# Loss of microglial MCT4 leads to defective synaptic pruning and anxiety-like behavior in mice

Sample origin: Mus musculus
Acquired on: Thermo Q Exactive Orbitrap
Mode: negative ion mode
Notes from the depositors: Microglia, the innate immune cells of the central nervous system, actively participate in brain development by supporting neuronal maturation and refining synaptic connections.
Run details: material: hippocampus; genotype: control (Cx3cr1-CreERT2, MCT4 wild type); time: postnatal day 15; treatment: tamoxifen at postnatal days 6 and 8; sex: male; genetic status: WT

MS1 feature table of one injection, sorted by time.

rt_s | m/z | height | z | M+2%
98 | 215.913 | 2.1e4 | - | -
98 | 196.905 | 2.1e4 | - | -
98 | 304.950 | 1.5e4 | - | -
98 | 93.945 | 9.4e3 | - | -
98 | 318.966 | 9.3e3 | - | -
98 | 198.900 | 8.6e3 | - | -
98 | 147.963 | 8.4e3 | - | -
98 | 276.955 | 8.1e3 | - | -
98 | 190.967 | 7.5e3 | - | -
98 | 200.880 | 7.2e3 | - | -
98 | 322.923 | 7.2e3 | - | -
98 | 158.126 | 7.0e3 | - | -
98 | 106.917 | 6.7e3 | - | -
98 | 272.938 | 6.5e3 | - | -
98 | 246.887 | 6.3e3 | - | -
98 | 217.011 | 6.1e3 | - | -
98 | 175.963 | 5.9e3 | - | -
98 | 213.934 | 5.8e3 | - | -
98 | 166.930 | 5.7e3 | - | -
98 | 218.982 | 5.7e3 | - | -
98 | 280.912 | 5.3e3 | - | -
98 | 288.973 | 5.3e3 | - | -
98 | 163.061 | 4.0e3 | - | -
98 | 131.983 | 3.6e3 | - | -
98 | 228.964 | 2.4e4 | - | -
98 | 360.976 | 1.4e4 | - | -
98 | 260.902 | 5.9e3 | - | -
98 | 233.867 | 5.2e3 | - | -
98 | 191.946 | 4.7e3 | - | -
98 | 294.927 | 4.6e3 | - | -
98 | 94.003 | 4.5e3 | - | -
98 | 150.030 | 3.4e3 | - | -
99 | 151.951 | 2.1e4 | - | -
99 | 337.936 | 8.0e3 | - | -
99 | 212.937 | 4.4e3 | - | -
99 | 306.945 | 4.4e3 | - | -
100 | 158.977 | 5.1e4 | 1 | -
100 | 89.924 | 2.6e4 | - | -
100 | 121.941 | 1.9e4 | - | -
100 | 256.927 | 1.8e4 | - | -
100 | 318.929 | 1.8e4 | - | -
100 | 323.920 | 1.3e4 | - | -
100 | 199.918 | 1.2e4 | - | -
100 | 91.920 | 9.6e3 | - | -
100 | 136.931 | 9.3e3 | - | -
100 | 308.907 | 9.1e3 | - | -
100 | 274.932 | 9.0e3 | - | -
100 | 216.994 | 6.8e3 | - | -
100 | 120.922 | 6.7e3 | - | -
100 | 267.894 | 6.2e3 | - | -
100 | 133.941 | 5.9e3 | - | -
100 | 117.945 | 4.8e3 | - | -
100 | 218.958 | 4.4e3 | - | -
100 | 332.981 | 4.3e3 | - | -
100 | 140.985 | 8.1e4 | - | -
100 | 243.909 | 6.7e4 | - | -
100 | 90.932 | 4.7e4 | - | -
100 | 135.030 | 4.3e4 | - | -
100 | 106.927 | 4.1e4 | - | -
100 | 192.964 | 4.0e4 | - | -
100 | 91.930 | 3.3e4 | - | -
100 | 130.982 | 3.0e4 | - | -
100 | 107.925 | 2.3e4 | - | -
100 | 214.948 | 1.8e4 | - | -
100 | 197.903 | 1.8e4 | - | -
100 | 290.935 | 1.7e4 | - | -
100 | 179.946 | 1.6e4 | - | -
100 | 165.931 | 1.5e4 | - | -
100 | 90.922 | 1.4e4 | - | -
100 | 108.922 | 1.3e4 | - | -
100 | 248.924 | 1.2e4 | - | -
100 | 100.963 | 1.2e4 | - | -
100 | 276.919 | 1.2e4 | - | -
100 | 295.889 | 9.1e3 | - | -
100 | 150.953 | 8.8e3 | - | -
100 | 217.013 | 8.6e3 | - | -
100 | 327.878 | 8.6e3 | - | -
100 | 202.977 | 8.4e3 | - | -
100 | 208.949 | 6.8e3 | - | -
100 | 148.938 | 6.6e3 | - | -
100 | 244.907 | 6.4e3 | - | -
100 | 188.962 | 6.4e3 | - | -
100 | 366.928 | 6.3e3 | - | -
100 | 104.927 | 5.9e3 | - | -
100 | 336.938 | 5.6e3 | - | -
100 | 246.936 | 5.5e3 | - | -
100 | 275.881 | 5.4e3 | - | -
100 | 294.891 | 5.3e3 | - | -
100 | 171.923 | 5.1e3 | - | -
100 | 188.980 | 5.1e3 | - | -
100 | 261.950 | 5.1e3 | - | -
100 | 121.914 | 5.0e3 | - | -
100 | 254.997 | 4.8e3 | - | -
100 | 164.949 | 4.7e3 | - | -
100 | 233.919 | 4.3e3 | - | -
100 | 111.044 | 4.1e3 | - | -
101 | 346.961 | 2.1e4 | - | -
101 | 309.905 | 1.3e4 | - | -
101 | 342.891 | 9.0e3 | - | -
101 | 374.992 | 8.9e3 | - | -
101 | 328.875 | 8.2e3 | - | -
101 | 258.922 | 8.2e3 | - | -
101 | 202.995 | 5.4e3 | - | -
101 | 352.912 | 5.1e3 | - | -
101 | 304.914 | 5.0e3 | - | -
101 | 324.915 | 4.8e3 | - | -
101 | 208.945 | 4.2e3 | - | -
101 | 256.959 | 3.5e4 | - | -
101 | 180.033 | 2.2e4 | - | -
101 | 332.945 | 2.2e4 | - | -
101 | 379.947 | 1.4e4 | - | -
101 | 364.933 | 1.2e4 | - | -
101 | 242.911 | 1.1e4 | - | -
101 | 378.949 | 1.0e4 | - | -
101 | 337.900 | 9.6e3 | - | -
101 | 341.893 | 9.6e3 | - | -
101 | 325.912 | 6.7e3 | - | -
101 | 392.965 | 6.3e3 | - | -
101 | 355.909 | 5.9e3 | - | -
101 | 339.927 | 5.7e3 | - | -
101 | 145.097 | 5.1e3 | - | -
102 | 156.990 | 5.2e4 | - | -
102 | 128.958 | 5.0e4 | - | -
102 | 271.155 | 4.3e4 | - | -
102 | 164.020 | 4.1e4 | - | -
102 | 142.974 | 3.8e4 | - | -
102 | 170.081 | 2.9e4 | - | -
102 | 287.150 | 2.1e4 | - | -
102 | 242.943 | 1.9e4 | - | -
102 | 132.055 | 1.6e4 | - | -
102 | 336.902 | 1.1e4 | - | -
102 | 145.086 | 9.7e3 | - | -
102 | 238.912 | 8.7e3 | - | -
102 | 393.962 | 7.4e3 | - | -
102 | 240.981 | 5.7e3 | - | -
102 | 311.896 | 5.5e3 | - | -
102 | 124.039 | 5.5e3 | - | -
102 | 369.925 | 4.9e3 | - | -
102 | 213.185 | 4.7e3 | - | -
102 | 157.086 | 5.9e4 | - | -
102 | 130.991 | 1.9e4 | - | -
102 | 219.077 | 1.9e4 | - | -
102 | 164.071 | 1.5e4 | - | -
102 | 189.112 | 1.3e4 | - | -
102 | 215.010 | 1.2e4 | - | -
102 | 107.035 | 1.2e4 | - | -
102 | 299.150 | 5.9e3 | - | -
102 | 96.055 | 5.3e3 | - | -
102 | 130.956 | 4.3e3 | - | -
103 | 245.139 | 5.9e4 | - | -
103 | 159.102 | 5.6e4 | - | -
103 | 360.239 | 4.9e4 | - | -
103 | 183.102 | 4.0e4 | - | -
103 | 133.051 | 1.9e4 | - | -
103 | 301.165 | 1.9e4 | - | -
103 | 158.938 | 1.6e4 | - | -
103 | 283.155 | 8.8e3 | - | -
103 | 243.123 | 8.1e3 | - | -
103 | 173.081 | 7.0e3 | - | -
103 | 317.976 | 6.3e3 | - | -
103 | 261.914 | 5.8e3 | - | -
103 | 140.034 | 5.1e3 | - | -
103 | 229.144 | 5.0e4 | - | -
103 | 127.075 | 1.3e4 | - | -
103 | 125.096 | 1.3e4 | - | -
103 | 187.097 | 1.2e4 | - | -
103 | 194.923 | 1.1e4 | - | -
103 | 159.938 | 1.1e4 | - | -
103 | 257.139 | 8.9e3 | - | -
103 | 155.107 | 8.6e3 | - | -
103 | 211.097 | 8.3e3 | - | -
103 | 237.974 | 6.5e3 | - | -
103 | 116.920 | 6.1e3 | - | -
103 | 195.102 | 4.4e3 | - | -
104 | 115.919 | 5.7e4 | - | -
104 | 160.910 | 4.9e4 | - | -
104 | 160.934 | 4.1e4 | 1 | -
104 | 127.112 | 2.5e4 | - | -
104 | 227.128 | 2.1e4 | - | -
104 | 199.097 | 1.1e4 | - | -
104 | 225.113 | 1.1e4 | - | -
104 | 239.128 | 1.0e4 | - | -
104 | 173.117 | 6.2e4 | 1 | -
104 | 167.019 | 5.6e4 | - | -
104 | 158.911 | 4.6e4 | - | -
104 | 244.997 | 2.4e4 | - | -
104 | 113.988 | 8.2e3 | - | -
104 | 96.976 | 6.0e3 | - | -
104 | 165.040 | 5.7e3 | - | -
104 | 183.138 | 4.5e3 | - | -
105 | 241.573 | 7.9e4 | - | -
105 | 213.025 | 6.3e4 | - | -
105 | 116.933 | 2.3e4 | - | -
105 | 112.986 | 2.0e4 | - | -
105 | 235.100 | 1.8e4 | - | -
105 | 193.089 | 1.4e4 | - | -
105 | 120.019 | 1.0e4 | - | -
105 | 197.118 | 9.7e3 | - | -
105 | 100.990 | 9.3e3 | - | -
105 | 305.032 | 8.8e3 | - | -
